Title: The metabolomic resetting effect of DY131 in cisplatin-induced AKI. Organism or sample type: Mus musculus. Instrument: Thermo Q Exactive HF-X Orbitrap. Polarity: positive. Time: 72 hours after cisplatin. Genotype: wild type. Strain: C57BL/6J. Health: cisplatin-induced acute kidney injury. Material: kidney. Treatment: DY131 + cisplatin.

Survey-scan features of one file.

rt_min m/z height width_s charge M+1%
5.95 327.2 1.4e4 9 - -
5.96 168.1 9.5e4 12 - -
5.96 139.1 4.9e4 25 - -
5.96 113.0 4.6e4 20 - -
5.96 639.7 2.0e4 7 - -
5.96 328.2 1.5e4 8 - -
5.98 292.2 1.9e5 5 - -
5.98 274.2 1.9e4 5 - -
5.98 74.2 1.3e4 10 - -
5.99 121.1 1.1e5 9 - -
5.99 243.1 9.6e4 5 - -
5.99 176.1 6.9e4 5 - -
5.99 89.1 5.9e4 28 - -
5.99 244.1 3.0e4 8 - -
5.99 348.0 1.1e4 7 - -
6.01 112.1 1.9e5 23 - -
6.01 242.1 1.0e5 6 - -
6.01 157.1 9.5e4 24 - -
6.01 211.0 3.8e4 10 - -
6.01 281.1 2.7e4 21 - -
6.01 233.9 2.7e4 13 - -
6.01 228.2 1.7e4 9 - -
6.01 135.1 1.0e4 6 - -
6.03 83.1 1.7e5 26 - -
6.03 182.0 1.5e5 26 - -
6.03 143.1 9.0e4 12 - -
6.03 241.2 6.7e4 25 - -
6.03 189.1 5.0e4 5 - -
6.03 201.1 3.2e4 7 - -
6.03 115.1 2.9e4 14 - -
6.03 225.2 2.7e4 10 - -
6.03 625.0 2.1e4 7 - -
6.03 610.7 1.1e4 6 - -
6.04 101.1 1.2e5 26 - -
6.04 125.1 8.5e4 27 - -
6.04 344.2 7.6e4 4 - -
6.04 190.1 6.3e4 5 - -
6.04 262.1 5.7e4 7 - -
6.04 217.1 1.5e4 6 - -
6.06 87.1 1.9e5 27 - -
6.07 103.1 3.3e5 5 - -
6.07 316.2 2.3e5 4 - -
6.07 92.0 8.4e4 4 - -
6.07 203.1 7.7e4 6 - -
6.07 256.3 4.5e4 8 - -
6.07 337.1 2.2e4 5 - -
6.07 296.1 1.8e4 5 - -
6.07 308.2 1.3e4 11 - -
6.09 346.2 1.4e5 5 - -
6.09 226.2 8.4e4 23 - -
6.09 237.2 4.3e4 14 - -
6.09 81.0 3.7e4 13 - -
6.09 300.1 3.5e4 5 - -
6.11 208.2 2.0e5 16 - -
6.11 215.1 1.2e5 6 - -
6.11 243.1 1.2e5 4 - -
6.11 453.1 1.1e5 6 - -
6.11 254.1 8.5e4 4 - -
6.11 213.1 6.4e4 13 - -
6.11 228.1 6.2e4 4 - -
6.11 108.1 5.0e4 26 - -
6.11 88.1 4.7e4 28 - -
6.11 259.1 3.9e4 10 - -
6.11 359.1 2.8e4 6 - -
6.12 99.1 2.9e5 5 - -
6.12 140.0 2.0e5 4 - -
6.12 173.1 1.6e5 3 - -
6.12 291.0 1.1e5 4 - -
6.14 431.1 1.0e5 5 - -
6.14 86.1 8.6e4 34 - -
6.18 322.0 3.9e5 4 - -
6.21 438.9 3.7e5 3 - -
6.21 356.9 2.9e5 4 - -
6.21 295.0 2.6e5 5 - -
6.21 422.9 1.8e5 5 - -
6.24 161.5 4.1e5 5 - -
6.24 380.9 2.1e5 6 - -
6.24 310.0 9.7e4 3 - -
6.26 140.0 1.4e5 4 - -
6.26 283.1 9.8e4 5 - -
6.27 208.2 2.4e5 16 - -
6.27 83.1 1.5e5 11 - -
6.29 230.1 2.9e5 4 - -
6.29 74.1 7.7e4 11 - -
6.30 245.1 2.0e5 5 - -
6.30 260.1 1.7e5 8 - -
6.30 160.1 9.0e4 6 - -
6.30 89.1 6.8e4 28 - -
6.30 237.2 5.3e4 8 - -
6.30 419.3 4.0e4 11 - -
6.32 125.1 3.9e5 7 - -
6.32 165.0 2.2e5 11 - -
6.32 108.1 1.5e5 9 - -
6.32 382.2 3.8e4 7 - -
6.34 288.1 1.1e5 4 - -
6.34 178.1 5.1e4 8 - -
6.34 209.2 3.7e4 17 - -
6.34 224.1 2.4e4 16 - -
6.35 87.1 1.8e5 9 - -
6.35 234.1 6.0e4 4 - -
